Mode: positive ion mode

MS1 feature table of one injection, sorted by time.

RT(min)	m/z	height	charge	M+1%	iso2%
1.62	381.084	1.6e1	-	-	-
1.63	211.970	2.4e1	-	-	-
1.63	275.989	1.3e1	-	-	-
1.65	114.973	1.2e1	-	-	-
1.65	337.087	6.1e0	-	-	-
1.67	127.040	9.3e0	-	-	-
1.68	117.940	2.1e1	-	-	-
1.70	127.033	8.9e0	-	-	-
1.71	157.020	1.0e1	-	-	-
1.73	158.961	4.7e1	-	-	-
1.73	349.965	7.1e0	-	-	-
1.74	130.051	4.0e1	-	-	-
1.74	104.107	7.6e0	-	-	-
1.75	143.965	1.6e1	-	-	-
1.75	643.154	1.2e1	-	-	-
1.75	146.943	6.1e0	-	-	-
1.76	130.970	2.4e1	-	-	-
1.76	112.963	8.1e0	-	-	-
1.76	107.954	7.1e0	-	-	-
1.78	148.063	8.1e0	-	-	-
1.78	117.937	1.8e1	-	-	-
1.81	322.583	3.0e1	-	-	-
1.82	514.131	1.6e1	-	-	-
1.82	643.169	1.2e1	-	-	-
1.82	688.117	8.1e0	-	-	-
1.83	128.951	2.6e1	-	-	-
1.83	155.006	1.5e1	-	-	-
1.84	158.962	4.3e1	-	-	-
1.84	115.040	8.6e0	-	-	-
1.84	189.045	6.1e0	-	-	-
1.85	128.956	2.8e1	-	-	-
1.86	117.933	1.0e1	-	-	-
1.86	156.967	6.1e0	-	-	-
1.88	147.044	5.6e1	-	-	-
1.88	229.157	2.4e1	-	-	-
1.89	123.046	5.5e1	1	15	-
1.89	183.087	5.0e1	-	-	-
1.89	189.959	3.8e1	-	-	-
1.89	217.953	2.5e1	-	-	-
1.89	129.016	7.1e0	-	-	-
1.89	346.069	1.7e1	-	-	-
1.89	350.028	9.1e0	-	-	-
1.89	111.033	7.6e0	-	-	-
1.90	381.092	1.3e1	-	-	-
1.92	241.158	2.6e1	-	-	-
1.93	130.966	3.2e1	-	-	-
1.93	111.982	8.1e0	-	-	-
1.94	169.013	1.8e1	-	-	-
1.94	114.973	9.1e0	-	-	-
1.96	111.022	1.1e1	-	-	-
1.97	260.160	3.3e1	-	-	-
1.97	117.939	1.3e1	-	-	-
1.98	128.953	3.8e1	-	-	-
1.98	145.928	1.4e1	-	-	-
1.98	158.007	8.1e0	-	-	-
1.99	143.958	1.1e1	-	-	-
2.00	229.153	1.8e1	-	-	-
2.01	155.004	1.5e1	-	-	-
2.01	159.977	6.5e0	-	-	-
2.05	284.097	3.9e1	-	-	-
2.05	133.108	3.8e1	-	-	-
2.05	117.934	9.1e0	-	-	-
2.05	116.075	6.2e0	-	-	-
2.05	137.050	9.1e0	-	-	-
2.06	157.033	7.4e0	-	-	-
2.06	391.292	6.1e0	-	-	-
2.08	241.152	1.3e1	-	-	-
2.08	136.073	7.5e0	-	-	-
2.08	111.976	6.1e0	-	-	-
2.09	186.957	2.6e1	-	-	-
2.11	158.002	1.2e1	-	-	-
2.11	159.959	1.1e1	-	-	-
2.11	111.982	1.2e1	-	-	-
2.12	114.971	1.4e1	-	-	-
2.12	100.511	8.1e0	-	-	-
2.13	145.931	1.3e1	-	-	-
2.13	117.940	9.1e0	-	-	-
2.14	128.954	3.3e1	-	-	-
2.15	241.166	1.2e1	-	-	-
2.16	422.112	9.1e0	-	-	-
2.16	229.159	5.5e1	-	-	-
2.16	102.093	2.2e1	-	-	-
2.16	143.959	1.2e1	-	-	-
2.17	268.111	1.1e1	-	-	-
2.17	139.021	7.1e0	-	-	-
2.19	261.145	4.5e1	-	-	-
2.19	112.960	9.1e0	-	-	-
2.20	145.933	1.3e1	-	-	-
2.21	568.138	2.6e1	-	-	-
2.22	130.970	3.7e1	-	-	-
2.22	115.962	8.1e0	-	-	-
2.22	130.012	7.1e0	-	-	-
2.23	186.953	2.0e1	-	-	-
2.25	269.117	1.6e1	-	-	-
2.25	112.964	1.4e1	-	-	-
2.26	156.964	6.9e0	-	-	-
2.27	307.077	9.0e0	-	-	-
2.29	158.008	1.2e1	-	-	-
2.29	117.933	8.1e0	-	-	-
2.30	128.951	2.9e1	-	-	-
2.33	111.023	1.6e1	-	-	-
2.33	111.978	8.3e0	-	-	-
2.35	169.977	8.1e0	-	-	-
2.36	145.935	1.2e1	-	-	-
2.36	159.970	7.1e0	-	-	-
2.37	155.002	1.6e1	-	-	-
2.37	271.074	9.2e0	-	-	-
2.38	112.019	8.2e0	-	-	-
2.38	143.957	6.1e0	-	-	-
2.38	117.939	1.5e1	-	-	-
2.38	139.014	7.8e0	-	-	-
2.40	322.086	6.1e0	-	-	-
2.43	321.097	1.6e1	-	-	-
2.44	201.016	6.1e0	-	-	-
2.44	156.969	6.1e0	-	-	-
2.45	100.506	8.1e0	-	-	-
2.46	130.971	3.7e1	-	-	-
2.46	138.054	1.9e1	-	-	-
2.48	111.018	1.6e1	-	-	-
2.49	182.976	1.1e1	-	-	-
2.49	142.963	8.1e0	-	-	-
2.49	111.976	1.1e1	-	-	-
2.53	279.108	1.4e1	-	-	-
2.54	102.014	9.4e0	-	-	-
2.55	103.057	1.5e1	-	-	-
2.55	117.939	7.1e0	-	-	-
2.55	131.052	3.5e1	-	-	-
2.56	137.973	6.1e0	-	-	-
2.57	155.007	1.5e1	-	-	-
2.57	100.508	1.2e1	-	-	-
2.59	745.394	6.1e0	-	-	-
2.60	159.965	1.2e1	-	-	-
2.61	111.983	1.0e1	-	-	-
2.62	206.043	9.1e0	-	-	-
2.63	130.971	3.9e1	-	-	-
2.63	111.019	2.1e1	-	-	-
2.66	370.006	3.1e1	-	-	-
2.66	137.023	8.1e0	-	-	-
2.66	128.954	4.1e1	-	-	-
2.67	145.928	1.1e1	-	-	-
2.68	145.934	9.1e0	-	-	-
2.69	142.961	6.1e0	-	-	-
2.71	422.158	1.2e1	-	-	-
2.71	156.963	8.1e0	-	-	-
2.71	111.980	1.4e1	-	-	-
2.72	139.021	7.6e0	-	-	-
2.73	110.019	9.1e0	-	-	-
2.75	114.968	1.2e1	-	-	-
2.75	115.968	1.2e1	-	-	-
2.77	202.950	6.1e0	-	-	-
2.77	128.952	3.9e1	-	-	-
2.77	112.013	1.4e1	-	-	-
2.78	100.511	9.1e0	-	-	-
2.78	130.014	9.1e0	-	-	-
2.80	159.973	7.1e0	-	-	-
2.81	115.962	8.1e0	-	-	-
2.81	149.955	7.1e0	-	-	-
2.82	145.935	1.2e1	-	-	-
2.85	203.143	3.9e1	-	-	-
2.85	142.968	9.1e0	-	-	-
2.85	110.021	9.0e0	-	-	-
2.88	186.959	3.0e1	-	-	-
2.88	112.017	7.1e0	-	-	-
2.90	102.090	2.4e1	-	-	-
2.90	143.960	8.6e0	-	-	-
2.93	350.070	3.0e1	-	-	-
2.93	115.968	9.1e0	-	-	-
2.94	111.985	1.6e1	-	-	-
2.96	102.093	2.1e1	-	-	-
2.97	158.007	1.5e1	-	-	-
2.97	110.022	1.1e1	-	-	-
2.99	128.955	4.6e1	-	-	-
3.00	159.966	1.4e1	-	-	-
3.00	145.934	1.0e1	-	-	-
3.01	145.929	1.1e1	-	-	-
3.01	139.024	8.1e0	-	-	-
3.02	102.016	8.1e0	-	-	-
3.02	201.017	6.1e0	-	-	-
3.03	115.965	1.1e1	-	-	-
3.03	111.976	1.0e1	-	-	-
3.04	117.936	1.3e1	-	-	-
3.04	156.975	9.1e0	-	-	-
3.07	102.093	2.1e1	-	-	-
3.09	112.020	1.0e1	-	-	-
3.09	128.951	4.1e1	-	-	-
3.11	111.986	1.2e1	-	-	-
3.13	112.959	1.0e1	-	-	-
3.15	158.005	1.5e1	-	-	-
3.15	130.005	7.0e0	-	-	-
3.16	145.930	1.9e1	-	-	-
3.16	115.966	9.1e0	-	-	-
3.16	110.023	8.2e0	-	-	-
3.17	102.015	7.1e0	-	-	-
3.19	155.000	1.8e1	-	-	-
3.20	186.958	2.9e1	-	-	-
3.20	192.070	2.5e1	-	-	-
3.21	182.985	1.2e1	-	-	-
3.25	128.954	3.9e1	-	-	-
3.26	159.972	1.2e1	-	-	-
3.26	562.252	1.7e1	-	-	-
